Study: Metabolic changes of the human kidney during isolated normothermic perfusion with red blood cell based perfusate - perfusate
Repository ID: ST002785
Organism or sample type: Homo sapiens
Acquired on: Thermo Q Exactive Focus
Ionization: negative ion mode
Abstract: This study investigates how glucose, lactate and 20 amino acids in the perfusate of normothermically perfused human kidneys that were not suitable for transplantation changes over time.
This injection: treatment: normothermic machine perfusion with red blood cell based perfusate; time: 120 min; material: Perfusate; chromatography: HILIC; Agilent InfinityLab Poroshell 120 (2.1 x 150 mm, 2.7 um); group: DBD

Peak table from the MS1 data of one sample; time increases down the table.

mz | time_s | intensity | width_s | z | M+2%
123.021 | 764 | 6.1e4 | 13 | - | -
314.908 | 764 | 2.2e5 | 37 | - | -
248.960 | 764 | 1.1e5 | 19 | - | -
157.087 | 764 | 9.8e4 | 460 | - | -
143.071 | 764 | 6.8e4 | 9 | - | -
198.965 | 765 | 1.6e5 | 16 | - | -
354.924 | 765 | 6.0e4 | 10 | - | -
108.007 | 765 | 3.0e4 | 5 | - | -
140.982 | 765 | 1.2e5 | 7 | - | -
336.890 | 765 | 6.7e4 | 20 | - | -
205.974 | 765 | 6.3e4 | 16 | - | -
480.903 | 765 | 5.0e4 | 4 | - | -
554.069 | 765 | 4.1e4 | 3 | - | -
175.017 | 766 | 2.5e5 | 13 | - | -
287.077 | 766 | 7.9e4 | 4 | - | -
124.040 | 766 | 7.1e4 | 9 | - | -
217.003 | 766 | 5.0e4 | 11 | - | -
287.397 | 766 | 4.8e4 | 3 | - | -
182.988 | 766 | 1.6e5 | 26 | - | -
250.144 | 766 | 5.8e4 | 17 | - | -
244.962 | 766 | 5.7e4 | 8 | - | -
229.001 | 766 | 4.7e4 | 7 | - | -
414.087 | 766 | 4.3e4 | 5 | - | -
364.902 | 766 | 5.5e4 | 4 | - | -
344.319 | 766 | 4.0e4 | 3 | - | -
188.939 | 767 | 2.0e5 | 22 | - | -
177.983 | 767 | 7.3e4 | 15 | - | -
392.042 | 767 | 7.2e4 | 16 | - | -
138.999 | 767 | 3.9e4 | 6 | - | -
534.066 | 767 | 3.0e4 | 6 | - | -
115.007 | 767 | 2.3e5 | 7 | - | -
241.217 | 767 | 6.3e4 | 17 | - | -
253.217 | 767 | 3.8e4 | 15 | - | -
111.947 | 767 | 3.6e4 | 10 | - | -
79.957 | 767 | 2.9e4 | 13 | - | -
293.175 | 767 | 3.8e4 | 9 | - | -
123.988 | 767 | 3.6e4 | 4 | - | -
159.077 | 768 | 1.0e5 | 29 | - | -
228.931 | 768 | 2.0e5 | 18 | - | -
221.104 | 768 | 5.2e4 | 17 | - | -
